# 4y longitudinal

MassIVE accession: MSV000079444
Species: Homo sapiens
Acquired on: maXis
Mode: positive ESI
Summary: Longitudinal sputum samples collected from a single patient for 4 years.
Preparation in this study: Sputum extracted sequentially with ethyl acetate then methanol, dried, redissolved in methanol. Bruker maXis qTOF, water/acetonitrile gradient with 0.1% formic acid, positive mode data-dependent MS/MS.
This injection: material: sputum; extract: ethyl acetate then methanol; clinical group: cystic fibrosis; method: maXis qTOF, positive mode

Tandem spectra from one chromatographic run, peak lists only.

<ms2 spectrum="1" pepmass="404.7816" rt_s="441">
<mz_values>104.110 137.134 259.142 271.144 295.194 302.860 303.219 313.208 319.193 321.215 331.217 337.209 348.850 350.053 350.213 355.253 357.991 359.862 364.247 364.271 364.760 365.760 373.254 373.293 390.384 398.248 402.318 403.200</mz_values>
<intensity_values>0.466 0.365 0.385 0.392 0.541 0.406 0.372 1.000 0.521 0.392 0.514 0.898 0.419 0.432 0.514 0.574 0.426 0.378 0.628 0.392 0.399 0.378 0.439 0.500 0.385 0.493 0.365 0.385</intensity_values>
</ms2>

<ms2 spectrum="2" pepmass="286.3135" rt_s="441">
<mz_values>105.066 108.027 114.952 122.950 136.991 183.062 183.900 197.078 202.937 204.947 214.119 214.929 216.921 224.943 228.940 234.959 240.918 245.115 250.948 252.945 253.724 260.942 270.113 280.931</mz_values>
<intensity_values>0.443 0.052 0.313 0.504 0.496 0.583 0.496 0.365 0.087 0.217 0.339 0.391 0.504 0.435 0.200 0.322 0.374 0.339 0.374 1.000 0.200 0.504 0.235 0.356</intensity_values>
</ms2>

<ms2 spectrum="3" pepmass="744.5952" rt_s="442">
<mz_values>177.114 184.074 185.077 194.999 226.941 339.279 402.266 484.809 508.375 514.266 540.526 547.349 559.470 564.816 576.732 583.788 605.548 605.623 606.557 607.582 609.764 610.811 659.755 662.728 663.712 683.494 684.489 744.598</mz_values>
<intensity_values>0.121 1.000 0.095 0.072 0.072 0.074 0.084 0.089 0.095 0.090 0.090 0.074 0.077 0.077 0.072 0.072 0.213 0.071 0.167 0.098 0.079 0.090 0.068 0.069 0.081 0.071 0.069 0.111</intensity_values>
</ms2>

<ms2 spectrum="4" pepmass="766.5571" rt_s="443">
<mz_values>95.087 164.009 184.076 185.082 212.053 342.314 349.238 452.247 490.232 491.877 552.810 563.562 576.344 602.790 627.559 628.212 635.687 636.721 640.679 640.800 641.899 652.709 686.135 696.743 724.505 735.544 764.540 766.550</mz_values>
<intensity_values>0.185 0.206 1.000 0.273 0.217 0.217 0.189 0.294 0.171 0.171 0.161 0.213 0.157 0.175 0.199 0.164 0.182 0.189 0.171 0.161 0.161 0.157 0.171 0.210 0.157 0.157 0.157 0.951</intensity_values>
</ms2>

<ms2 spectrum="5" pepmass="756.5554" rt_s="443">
<mz_values>135.007 147.986 164.012 184.074 203.184 274.095 339.283 376.932 439.084 476.832 478.338 479.243 499.885 516.005 551.506 569.779 573.487 574.483 613.218 616.782 628.786 666.484 696.654 697.480 697.647 711.551 753.565 756.553</mz_values>
<intensity_values>0.096 0.111 0.160 1.000 0.094 0.111 0.132 0.104 0.153 0.102 0.091 0.087 0.096 0.087 0.111 0.204 0.151 0.204 0.174 0.106 0.100 0.085 0.102 0.298 0.089 0.096 0.089 0.345</intensity_values>
</ms2>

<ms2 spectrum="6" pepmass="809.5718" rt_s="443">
<mz_values>107.965 146.984 184.075 208.002 285.023 338.272 339.294 420.347 526.318 535.246 605.398 627.542 635.747 657.084 658.702 673.061 679.946 680.460 695.735 700.741 709.180 710.760 715.629 749.523 763.472 765.497 766.731 809.567</mz_values>
<intensity_values>0.156 0.176 1.000 0.338 0.139 0.146 0.238 0.169 0.132 0.212 0.179 0.391 0.182 0.132 0.179 0.169 0.159 0.152 0.159 0.139 0.146 0.162 0.176 0.305 0.142 0.146 0.146 0.361</intensity_values>
</ms2>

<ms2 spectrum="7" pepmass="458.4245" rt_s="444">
<mz_values>98.101 116.106 156.141 163.017 172.959 174.149 181.163 198.960 208.938 224.907 241.978 260.126 281.916 285.883 295.187 296.203 313.196 325.312 339.246 355.916 356.352 360.870 387.284 391.147 397.232 399.095 426.835 456.204</mz_values>
<intensity_values>0.323 0.718 0.535 0.288 0.359 1.000 0.300 0.353 0.359 0.323 0.371 0.329 0.371 0.353 0.347 0.312 0.341 0.494 0.388 0.300 0.394 0.347 0.306 0.306 0.376 0.359 0.312 0.294</intensity_values>
</ms2>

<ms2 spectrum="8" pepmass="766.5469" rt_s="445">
<mz_values>104.106 120.965 146.983 164.006 184.076 185.065 226.950 342.314 359.273 478.276 496.318 518.807 540.804 572.257 582.741 583.514 610.781 626.438 626.971 627.564 646.754 707.494 709.518 710.543 711.503 750.571 756.529 766.540</mz_values>
<intensity_values>0.246 0.256 0.400 0.226 1.000 0.313 0.236 0.338 0.308 0.364 0.313 0.256 0.226 0.308 0.241 0.231 0.251 0.323 0.256 0.236 0.277 0.220 0.308 0.262 0.277 0.231 0.226 0.267</intensity_values>
</ms2>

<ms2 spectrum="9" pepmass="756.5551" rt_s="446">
<mz_values>146.985 153.163 184.075 340.299 366.274 413.929 418.883 441.237 446.236 549.442 552.502 562.813 575.498 586.730 598.781 616.594 617.736 633.075 660.798 665.216 683.646 684.713 697.482 698.483 738.402 741.553 752.574 756.557</mz_values>
<intensity_values>0.122 0.065 1.000 0.079 0.057 0.056 0.064 0.069 0.059 0.055 0.079 0.057 0.052 0.061 0.055 0.057 0.061 0.079 0.065 0.055 0.062 0.060 0.181 0.108 0.056 0.067 0.055 0.162</intensity_values>
</ms2>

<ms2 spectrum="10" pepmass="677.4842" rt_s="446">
<mz_values>117.094 158.966 211.136 226.016 383.198 385.128 451.836 460.901 462.808 474.818 504.796 506.900 536.780 537.140 540.359 541.804 546.772 558.750 563.464 569.775 589.839 591.856 592.742 597.029 610.762 648.263 657.089 677.485</mz_values>
<intensity_values>0.057 0.073 0.053 0.086 0.053 0.127 0.053 0.095 0.039 0.036 0.046 0.066 0.039 0.089 0.053 0.042 0.040 0.058 0.043 0.054 0.065 0.057 0.053 0.058 0.043 0.037 0.076 1.000</intensity_values>
</ms2>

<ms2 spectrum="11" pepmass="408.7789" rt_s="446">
<mz_values>184.075 185.076 196.904 247.123 292.902 295.195 300.923 313.204 314.354 317.203 319.933 326.937 330.003 331.217 333.219 335.215 338.891 339.899 340.883 341.361 347.782 352.190 364.262 371.281 372.901 385.168 386.430 388.897</mz_values>
<intensity_values>0.255 0.250 0.264 0.323 0.259 0.573 0.273 0.563 0.427 0.309 0.255 0.259 0.255 1.000 0.327 0.268 0.259 0.277 0.241 0.250 0.282 0.259 0.286 0.259 0.264 0.309 0.336 0.354</intensity_values>
</ms2>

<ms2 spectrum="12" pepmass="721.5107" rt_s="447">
<mz_values>107.965 124.997 184.074 185.079 186.079 262.040 388.291 424.868 470.897 471.878 472.877 497.818 541.822 542.777 544.754 550.814 556.250 580.749 596.732 612.548 612.745 627.534 627.764 638.786 664.995 679.401 711.551 721.507</mz_values>
<intensity_values>0.168 0.240 1.000 0.318 0.132 0.171 0.123 0.108 0.138 0.126 0.162 0.111 0.117 0.153 0.126 0.114 0.150 0.135 0.105 0.123 0.126 0.135 0.135 0.144 0.123 0.126 0.111 0.862</intensity_values>
</ms2>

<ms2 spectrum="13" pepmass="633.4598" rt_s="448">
<mz_values>232.140 266.121 285.130 326.883 337.259 364.980 384.761 399.170 400.033 401.883 404.036 424.950 448.821 462.770 484.801 488.915 494.803 496.780 504.331 513.183 526.090 535.384 546.246 552.502 555.195 589.075 596.183 633.459</mz_values>
<intensity_values>0.054 0.053 0.047 0.035 0.044 0.044 0.035 0.034 0.053 0.053 0.048 0.043 0.044 0.032 0.038 0.053 0.033 0.041 0.035 0.035 0.040 0.045 0.055 0.035 0.039 0.033 0.043 1.000</intensity_values>
</ms2>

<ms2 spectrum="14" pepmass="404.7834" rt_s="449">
<mz_values>104.118 140.956 146.983 240.103 245.146 274.705 284.908 292.898 295.195 311.204 313.208 319.197 321.208 326.844 326.876 331.224 332.230 336.232 337.212 339.226 342.892 355.203 355.758 358.255 361.207 371.254 373.266 385.281</mz_values>
<intensity_values>0.404 0.397 0.433 0.503 0.404 0.461 0.418 0.582 0.681 0.575 0.830 0.426 0.759 0.468 0.433 0.695 0.418 0.411 1.000 0.404 0.390 0.390 0.397 0.532 0.404 0.482 0.525 0.390</intensity_values>
</ms2>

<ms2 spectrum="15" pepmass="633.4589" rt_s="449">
<mz_values>104.106 188.110 226.959 258.146 311.151 311.243 354.884 366.255 397.248 420.865 437.209 447.174 484.511 485.313 497.814 498.844 507.366 510.779 517.806 519.070 522.818 550.777 600.774 609.100 624.885 628.641 630.684 633.461</mz_values>
<intensity_values>0.031 0.047 0.045 0.033 0.049 0.029 0.032 0.030 0.040 0.027 0.028 0.035 0.030 0.024 0.046 0.036 0.028 0.047 0.023 0.042 0.044 0.033 0.023 0.033 0.044 0.034 0.032 1.000</intensity_values>
</ms2>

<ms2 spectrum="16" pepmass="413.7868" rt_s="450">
<mz_values>104.112 113.002 187.042 212.944 237.121 246.054 246.098 252.913 269.920 291.174 309.216 319.194 321.205 323.245 324.918 331.223 335.153 337.193 339.223 359.239 370.074 370.884 371.785 372.770 382.287 390.885 392.778 411.293</mz_values>
<intensity_values>0.314 0.346 0.303 0.319 0.309 0.277 0.292 0.447 0.266 0.298 0.282 0.271 0.383 0.388 0.266 0.266 0.277 0.314 1.000 0.420 0.277 0.761 0.330 0.277 0.335 0.511 0.309 0.298</intensity_values>
</ms2>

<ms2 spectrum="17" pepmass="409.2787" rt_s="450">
<mz_values>121.103 136.998 169.025 181.026 184.072 257.143 267.177 274.188 292.907 295.196 313.209 313.906 314.210 316.220 319.075 331.225 332.223 333.250 337.208 339.223 340.890 345.917 350.869 352.882 364.653 374.020 380.770 385.019</mz_values>
<intensity_values>0.379 0.323 0.478 0.348 0.354 0.348 0.323 0.385 0.348 0.553 0.578 0.391 0.453 0.360 0.404 1.000 0.571 0.329 0.366 0.565 0.366 0.397 0.348 0.484 0.590 0.348 0.329 0.435</intensity_values>
</ms2>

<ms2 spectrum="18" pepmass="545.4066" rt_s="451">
<mz_values>133.978 153.090 222.977 228.130 233.126 262.259 279.925 300.919 309.202 337.211 338.206 354.877 362.100 365.916 367.788 372.878 373.078 379.903 445.169 451.481 452.855 454.781 457.962 483.386 487.319 492.424 507.985 545.405</mz_values>
<intensity_values>0.073 0.080 0.071 0.067 0.061 0.090 0.067 0.078 0.061 0.081 0.090 0.070 0.083 0.065 0.071 0.062 0.084 0.108 0.087 0.077 0.090 0.084 0.073 0.074 0.071 0.080 0.074 1.000</intensity_values>
</ms2>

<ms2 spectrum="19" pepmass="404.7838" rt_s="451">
<mz_values>123.115 135.030 180.954 183.011 224.907 259.042 295.193 296.205 301.907 313.203 318.930 319.210 320.894 321.194 328.385 331.219 337.210 338.210 343.196 349.231 353.199 355.751 364.756 365.140 373.055 373.264 384.767 390.313</mz_values>
<intensity_values>0.301 0.369 0.295 0.295 0.318 0.284 1.000 0.295 0.392 0.415 0.369 0.466 0.273 0.273 0.369 0.466 0.460 0.290 0.352 0.290 0.278 0.301 0.307 0.295 0.278 0.364 0.301 0.273</intensity_values>
</ms2>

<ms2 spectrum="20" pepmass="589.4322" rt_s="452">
<mz_values>256.148 282.916 301.140 303.160 321.212 341.313 344.885 362.858 406.881 426.823 426.868 438.342 447.835 449.833 450.902 471.186 472.760 478.332 494.852 499.202 507.182 510.786 540.614 542.694 544.814 545.395 547.121 589.429</mz_values>
<intensity_values>0.072 0.057 0.076 0.091 0.048 0.068 0.053 0.050 0.059 0.086 0.069 0.095 0.068 0.068 0.066 0.072 0.057 0.055 0.066 0.058 0.057 0.075 0.107 0.048 0.053 0.051 0.059 1.000</intensity_values>
</ms2>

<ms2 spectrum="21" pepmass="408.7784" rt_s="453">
<mz_values>143.999 147.123 169.025 184.077 223.055 229.111 242.917 250.964 266.280 275.891 282.910 291.082 291.171 292.891 295.196 312.909 313.206 314.241 322.214 329.895 331.213 332.225 346.840 347.229 364.870 370.896 406.335 407.247</mz_values>
<intensity_values>0.306 0.241 0.233 0.273 0.220 0.249 0.229 0.253 0.229 0.229 0.224 0.241 0.237 0.216 1.000 0.237 0.804 0.261 0.216 0.269 0.686 0.249 0.318 0.265 0.253 0.343 0.261 0.220</intensity_values>
</ms2>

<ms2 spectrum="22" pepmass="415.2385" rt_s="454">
<mz_values>95.087 125.000 131.004 136.933 151.016 163.017 183.073 222.021 224.001 239.052 242.933 251.122 252.964 265.258 295.197 313.208 314.207 319.197 320.905 321.215 331.217 336.912 339.221 341.843 342.882 357.230 363.214 413.288</mz_values>
<intensity_values>0.277 0.402 0.259 0.250 0.268 0.603 0.268 0.254 0.303 0.281 0.299 0.268 0.268 0.263 1.000 0.402 0.272 0.527 0.308 0.335 0.924 0.254 0.581 0.277 0.473 0.375 0.281 0.420</intensity_values>
</ms2>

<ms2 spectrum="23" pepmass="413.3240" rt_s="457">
<mz_values>112.994 114.130 123.117 150.132 163.010 197.080 253.160 261.850 271.158 295.196 307.256 313.209 314.209 321.210 327.221 330.252 331.219 332.230 332.869 337.205 339.220 343.209 349.224 353.864 359.254 368.880 395.180 413.324</mz_values>
<intensity_values>0.113 0.105 0.113 0.126 0.143 0.099 0.101 0.122 0.118 0.173 0.107 0.467 0.242 0.139 0.101 0.124 0.520 0.111 0.174 0.130 0.111 0.109 0.353 0.131 0.195 0.122 0.114 1.000</intensity_values>
</ms2>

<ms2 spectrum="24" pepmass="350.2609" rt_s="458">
<mz_values>109.101 110.105 112.027 121.033 131.003 132.011 149.011 185.125 200.168 203.133 205.038 223.051 231.147 232.140 233.153 239.238 263.078 286.890 289.150 295.195 299.902 313.207 313.280 331.217 332.217 333.223 347.240 350.264</mz_values>
<intensity_values>0.281 0.129 0.719 0.144 0.580 0.148 0.342 0.124 0.137 0.168 0.129 1.000 0.860 0.290 0.146 0.185 0.129 0.150 0.126 0.943 0.139 0.797 0.274 0.930 0.316 0.163 0.139 0.231</intensity_values>
</ms2>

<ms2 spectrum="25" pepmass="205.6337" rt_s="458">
<mz_values>95.089 96.087 98.977 100.992 109.101 112.991 113.992 115.031 123.117 126.036 131.002 132.998 134.996 139.079 149.014 149.061 151.011 167.025 178.984 184.952 201.955</mz_values>
<intensity_values>0.152 0.150 0.125 0.114 0.107 0.219 0.125 0.121 0.065 0.069 1.000 0.123 0.101 0.159 0.505 0.054 0.119 0.242 0.152 0.154 0.123</intensity_values>
</ms2>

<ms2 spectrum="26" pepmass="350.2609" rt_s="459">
<mz_values>109.104 112.028 121.033 130.065 131.003 149.014 155.058 184.080 185.122 203.131 223.050 223.156 231.145 239.238 240.154 241.162 262.897 264.271 290.899 295.199 296.198 313.205 313.272 314.214 320.912 331.217 332.218 350.263</mz_values>
<intensity_values>0.118 0.890 0.245 0.107 0.236 0.150 0.091 0.112 0.113 0.144 1.000 0.098 0.752 0.145 0.095 0.132 0.103 0.092 0.100 0.218 0.219 0.670 0.171 0.182 0.113 0.673 0.310 0.363</intensity_values>
</ms2>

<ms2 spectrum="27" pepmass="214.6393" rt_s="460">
<mz_values>95.046 100.992 112.991 113.992 118.927 123.117 127.008 131.003 132.006 134.994 147.091 149.016 153.008 156.958 161.954 167.909 171.116</mz_values>
<intensity_values>0.286 0.227 0.390 0.403 0.370 0.286 0.253 1.000 0.227 0.351 0.422 0.597 0.273 0.266 0.442 0.097 0.364</intensity_values>
</ms2>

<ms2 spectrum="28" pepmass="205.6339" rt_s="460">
<mz_values>95.083 98.975 99.979 100.991 112.993 119.081 120.080 125.998 131.001 132.006 133.030 134.887 149.012 157.055 166.111 166.861 167.025 167.133 174.946 184.952 184.973</mz_values>
<intensity_values>0.134 0.637 0.123 0.197 0.418 0.139 0.142 0.240 1.000 0.120 0.126 0.101 0.582 0.158 0.148 0.096 0.191 0.038 0.161 0.158 0.123</intensity_values>
</ms2>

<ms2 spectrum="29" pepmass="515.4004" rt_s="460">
<mz_values>103.053 127.037 179.000 191.037 207.098 231.146 319.705 349.268 349.383 349.774 350.260 350.693 350.762 351.011 351.267 351.891 352.258 352.769 359.263 359.759 366.766 369.233 370.771 371.273 387.240 398.455 400.256 437.268</mz_values>
<intensity_values>0.043 0.049 0.064 0.047 0.045 0.089 0.060 0.073 0.047 0.048 1.000 0.058 0.480 0.044 0.116 0.047 0.055 0.064 0.069 0.049 0.063 0.053 0.044 0.046 0.049 0.050 0.046 0.046</intensity_values>
</ms2>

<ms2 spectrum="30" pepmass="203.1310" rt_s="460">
<mz_values>97.993 98.975 100.992 101.948 109.109 112.991 119.005 131.003 139.009 142.960 144.004 146.971 148.117 149.012 158.971 159.046 167.019 170.958 171.106 175.102 178.984 179.992 180.981 201.144 201.200</mz_values>
<intensity_values>0.468 0.347 0.284 0.277 0.284 0.724 0.418 1.000 0.369 0.326 0.369 0.447 0.057 0.752 0.496 0.347 0.397 0.553 0.461 0.241 0.397 0.319 0.241 0.390 0.390</intensity_values>
</ms2>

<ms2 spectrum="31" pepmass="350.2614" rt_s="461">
<mz_values>97.106 149.016 174.139 179.077 199.066 218.901 230.937 231.146 239.240 246.891 248.944 260.916 262.114 264.908 272.924 279.978 281.893 298.903 299.905 300.902 309.875 309.931 313.207 313.274 320.905 322.315 325.054 331.220</mz_values>
<intensity_values>0.562 0.420 0.420 0.509 0.509 0.500 0.446 0.455 0.402 0.455 0.723 0.554 0.500 0.589 0.482 0.473 0.536 0.580 0.795 0.491 0.697 0.509 1.000 0.429 0.732 0.411 0.464 0.429</intensity_values>
</ms2>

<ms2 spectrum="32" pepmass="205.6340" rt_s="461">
<mz_values>97.989 98.978 100.978 112.991 124.080 129.041 131.004 147.931 148.119 148.136 150.049 151.018 167.027 168.007 181.005 183.046 183.952 184.990 199.041 200.949 203.204</mz_values>
<intensity_values>0.441 0.757 0.441 0.414 0.351 0.378 0.342 0.541 0.541 0.279 0.162 0.514 0.712 0.180 0.450 0.144 0.658 0.396 0.406 1.000 0.171</intensity_values>
</ms2>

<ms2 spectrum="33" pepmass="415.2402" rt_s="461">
<mz_values>119.023 124.996 140.985 145.016 163.017 177.011 180.962 195.973 226.216 243.134 251.134 252.923 258.892 267.991 295.200 307.190 313.204 317.194 319.203 321.210 323.212 331.220 332.221 339.223 340.221 343.892 367.186 413.327</mz_values>
<intensity_values>0.213 0.203 0.206 0.210 0.371 0.192 0.192 0.374 0.217 0.189 0.252 0.189 0.185 0.192 0.493 0.206 1.000 0.210 0.273 0.409 0.336 0.535 0.325 0.479 0.206 0.203 0.213 0.482</intensity_values>
</ms2>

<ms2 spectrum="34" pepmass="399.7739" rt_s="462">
<mz_values>184.076 198.971 220.042 239.240 240.140 254.914 272.148 279.170 282.140 283.275 295.200 301.178 313.208 314.207 318.930 319.374 321.215 322.225 325.223 331.215 339.222 340.227 350.869 357.236 359.688 370.756 370.844 378.273</mz_values>
<intensity_values>0.167 0.181 0.167 0.184 0.184 0.198 0.207 0.176 0.184 0.207 0.303 0.244 0.235 0.181 0.173 0.184 0.496 0.300 0.176 0.263 1.000 0.346 0.161 0.195 0.187 0.184 0.181 0.195</intensity_values>
</ms2>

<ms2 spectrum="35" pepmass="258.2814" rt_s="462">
<mz_values>104.950 118.056 124.975 130.997 140.919 142.951 152.006 158.927 161.048 171.038 180.922 190.935 194.910 196.913 198.922 200.927 200.949 205.086 216.926 218.942 229.084 231.933 236.955 237.949 238.010 252.148 252.957 254.959</mz_values>
<intensity_values>0.605 0.597 0.438 0.553 0.307 0.237 0.237 0.667 0.562 0.404 0.570 0.553 0.491 0.421 0.579 0.719 0.351 0.386 0.798 0.360 0.290 0.456 1.000 0.360 0.123 0.307 0.351 0.360</intensity_values>
</ms2>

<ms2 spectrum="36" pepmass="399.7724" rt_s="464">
<mz_values>125.002 162.950 205.885 224.108 250.866 258.162 262.926 281.155 285.914 287.207 294.868 313.211 319.207 321.215 322.211 331.225 333.221 336.024 337.208 338.257 339.220 340.226 343.201 351.163 357.232 380.289 383.923 387.303</mz_values>
<intensity_values>0.196 0.285 0.179 0.292 0.192 0.215 0.311 0.179 0.196 0.202 0.199 0.340 0.179 0.394 0.183 0.372 0.179 0.205 0.353 0.202 1.000 0.244 0.711 0.179 0.260 0.208 0.205 0.234</intensity_values>
</ms2>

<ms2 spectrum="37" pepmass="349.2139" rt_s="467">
<mz_values>111.991 133.042 147.121 179.976 184.073 196.882 218.892 226.959 230.928 242.053 259.911 263.104 272.927 284.955 322.208 340.894</mz_values>
<intensity_values>0.583 1.000 0.667 0.820 0.181 0.667 0.806 0.556 0.250 0.611 0.569 0.528 0.458 0.528 0.597 0.375</intensity_values>
</ms2>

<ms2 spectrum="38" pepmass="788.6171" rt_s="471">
<mz_values>124.999 166.060 184.075 185.078 186.093 222.013 226.956 265.248 340.295 352.294 354.314 363.378 537.518 601.523 605.551 605.625 606.551 607.548 612.775 619.825 625.765 637.238 668.500 684.479 707.723 729.472 733.504 788.613</mz_values>
<intensity_values>0.043 0.036 1.000 0.116 0.030 0.033 0.034 0.065 0.028 0.044 0.028 0.040 0.039 0.034 0.168 0.029 0.082 0.040 0.028 0.032 0.032 0.035 0.029 0.033 0.032 0.038 0.029 0.109</intensity_values>
</ms2>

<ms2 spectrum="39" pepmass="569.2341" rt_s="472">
<mz_values>111.118 165.104 176.990 211.127 276.900 279.958 298.893 319.370 321.205 337.210 361.203 363.867 391.072 399.787 404.864 426.839 461.935 463.352 491.299 507.169 507.321 508.824 510.846 512.089 525.338 540.433 566.347 569.235</mz_values>
<intensity_values>0.150 0.123 0.134 0.156 0.125 0.195 0.145 0.145 0.161 0.125 0.176 0.145 0.189 0.173 0.150 0.125 0.145 0.139 0.145 0.164 0.134 0.139 0.145 0.150 0.226 0.128 0.128 1.000</intensity_values>
</ms2>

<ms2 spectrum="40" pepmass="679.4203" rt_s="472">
<mz_values>148.098 150.125 152.138 184.074 214.921 226.959 239.117 304.916 322.208 336.921 369.224 381.314 398.812 421.233 492.857 515.851 526.827 544.814 554.267 555.687 598.766 615.132 616.288 621.848 659.428 675.418 677.519 679.422</mz_values>
<intensity_values>0.171 0.239 0.154 0.193 0.154 0.197 0.216 0.131 0.164 0.138 0.121 0.164 0.144 0.154 0.138 0.157 0.187 0.154 0.207 0.131 0.134 0.177 0.138 0.121 0.151 0.128 0.148 1.000</intensity_values>
</ms2>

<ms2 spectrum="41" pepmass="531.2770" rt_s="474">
<mz_values>91.053 104.063 111.048 113.063 117.072 119.086 120.085 123.117 129.048 133.067 133.085 135.081 136.084 171.119 195.124 249.161 261.109 263.136 324.915 325.223 330.857 397.192 443.210 463.956 464.831 466.807 505.901 531.279</mz_values>
<intensity_values>0.088 0.119 0.115 0.084 0.100 1.000 0.145 0.098 0.110 0.196 0.083 0.086 0.100 0.100 0.098 0.089 0.096 0.126 0.119 0.089 0.093 0.114 0.093 0.093 0.131 0.098 0.102 0.108</intensity_values>
</ms2>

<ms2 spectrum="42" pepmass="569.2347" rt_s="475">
<mz_values>110.072 121.101 146.980 176.990 191.105 211.058 226.960 240.921 256.904 298.896 320.855 332.219 334.210 339.216 370.890 377.225 390.840 422.287 452.171 466.867 470.940 479.169 490.371 496.252 505.360 546.846 567.293 569.234</mz_values>
<intensity_values>0.052 0.052 0.075 0.060 0.054 0.069 0.071 0.056 0.067 0.047 0.053 0.050 0.050 0.056 0.065 0.057 0.052 0.094 0.046 0.067 0.077 0.052 0.122 0.052 0.058 0.052 0.077 1.000</intensity_values>
</ms2>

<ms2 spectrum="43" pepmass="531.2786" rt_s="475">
<mz_values>105.071 111.043 119.087 120.089 129.055 133.065 134.067 151.073 192.942 194.932 231.134 236.153 255.092 262.930 264.141 331.233 342.920 353.854 360.920 399.186 419.274 419.972 421.964 440.825 452.852 452.979 492.358 529.414</mz_values>
<intensity_values>0.120 0.139 1.000 0.250 0.167 0.157 0.116 0.144 0.123 0.109 0.134 0.130 0.113 0.125 0.118 0.139 0.102 0.132 0.104 0.109 0.123 0.116 0.102 0.111 0.139 0.174 0.104 0.123</intensity_values>
</ms2>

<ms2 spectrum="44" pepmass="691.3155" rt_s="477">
<mz_values>104.108 139.058 184.074 288.920 311.264 352.171 376.321 379.281 390.872 437.189 457.234 474.805 489.325 507.393 519.288 534.813 548.523 549.250 554.271 555.265 594.765 605.251 641.153 641.702 659.065 673.092 688.541 691.321</mz_values>
<intensity_values>0.208 0.220 0.843 0.196 0.149 0.161 0.274 0.141 0.200 0.192 0.271 0.169 0.204 0.153 0.274 0.149 0.177 0.255 0.196 0.216 0.141 0.141 0.149 0.141 0.141 0.192 0.169 1.000</intensity_values>
</ms2>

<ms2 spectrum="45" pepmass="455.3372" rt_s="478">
<mz_values>104.110 136.932 137.131 162.956 169.025 194.940 209.076 214.145 223.959 226.252 241.972 250.079 266.907 280.848 295.192 321.219 322.873 337.175 338.210 339.218 341.306 343.361 370.874 371.875 426.276 433.203 439.213 455.335</mz_values>
<intensity_values>0.111 0.131 0.117 0.146 0.117 0.098 0.111 0.111 0.195 0.102 0.123 0.125 0.104 0.133 0.094 0.102 0.082 0.098 0.121 0.139 0.096 0.115 0.146 0.113 0.096 0.094 0.084 1.000</intensity_values>
</ms2>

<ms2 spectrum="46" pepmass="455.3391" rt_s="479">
<mz_values>111.118 136.932 156.948 180.949 200.955 214.918 237.112 264.266 293.024 294.710 300.871 313.206 320.855 322.211 337.200 339.229 340.861 355.252 362.873 368.892 370.886 379.827 384.274 388.150 388.299 432.905 453.301 455.341</mz_values>
<intensity_values>0.238 0.292 0.213 0.218 0.307 0.243 0.312 0.257 0.228 0.267 0.272 0.327 0.252 0.248 0.302 0.223 0.238 0.302 0.366 0.287 0.257 0.213 0.262 0.248 0.243 0.267 0.272 1.000</intensity_values>
</ms2>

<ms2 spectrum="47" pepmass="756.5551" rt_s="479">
<mz_values>123.095 125.002 146.982 164.008 175.147 184.075 185.073 208.007 330.061 338.276 339.298 363.283 439.222 504.342 546.777 551.496 552.506 573.490 581.732 637.736 647.812 696.496 697.486 698.486 699.510 702.914 753.573 756.565</mz_values>
<intensity_values>0.044 0.041 0.074 0.054 0.040 1.000 0.041 0.041 0.044 0.038 0.062 0.070 0.039 0.048 0.044 0.051 0.069 0.087 0.044 0.048 0.039 0.042 0.105 0.043 0.044 0.044 0.048 0.103</intensity_values>
</ms2>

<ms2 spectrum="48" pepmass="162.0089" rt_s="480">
<mz_values>88.954 104.049 107.069 120.078 121.089 134.097 135.106 140.961 146.080 148.112 149.119</mz_values>
<intensity_values>0.353 0.371 0.147 0.106 0.347 0.318 1.000 0.188 0.265 0.259 0.594</intensity_values>
</ms2>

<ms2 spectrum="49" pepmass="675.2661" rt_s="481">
<mz_values>184.077 226.950 240.060 271.981 283.114 336.926 393.082 440.867 469.123 525.182 526.171 533.796 581.249 581.327 581.449 582.245 582.558 587.140 616.722 632.790 637.310 637.402 638.314 659.290 660.294 665.775 665.811 675.259</mz_values>
<intensity_values>0.081 0.066 0.040 0.043 0.042 0.045 0.042 0.042 0.063 0.176 0.043 0.049 1.000 0.048 0.045 0.084 0.048 0.042 0.048 0.044 0.759 0.076 0.244 0.059 0.071 0.049 0.053 0.091</intensity_values>
</ms2>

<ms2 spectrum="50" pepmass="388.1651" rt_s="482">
<mz_values>119.083 147.117 148.121 163.014 181.997 187.069 189.165 253.062 272.983 295.198 299.895 313.196 315.223 321.212 322.069 328.079 329.898 331.175 331.221 337.069 338.140 345.216 347.014 361.411 365.143 365.654</mz_values>
<intensity_values>0.182 1.000 0.164 0.164 0.155 0.161 0.119 0.140 0.107 0.155 0.193 0.196 0.217 0.164 0.202 0.167 0.176 0.155 0.137 0.161 0.164 0.428 0.152 0.155 0.214 0.143</intensity_values>
</ms2>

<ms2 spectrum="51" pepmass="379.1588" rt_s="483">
<mz_values>133.101 134.109 137.131 147.116 148.123 148.130 149.124 157.142 161.131 163.017 189.160 199.971 249.186 253.144 261.148 263.062 267.906 272.894 290.892 292.895 294.907 295.205 313.206 320.896 322.233 330.954 331.211 342.303</mz_values>
<intensity_values>0.194 0.194 0.194 1.000 0.190 0.236 0.221 0.182 0.457 0.233 0.171 0.171 0.217 0.221 0.217 0.225 0.198 0.256 0.341 0.240 0.174 0.221 0.252 0.252 0.240 0.295 0.364 0.163</intensity_values>
</ms2>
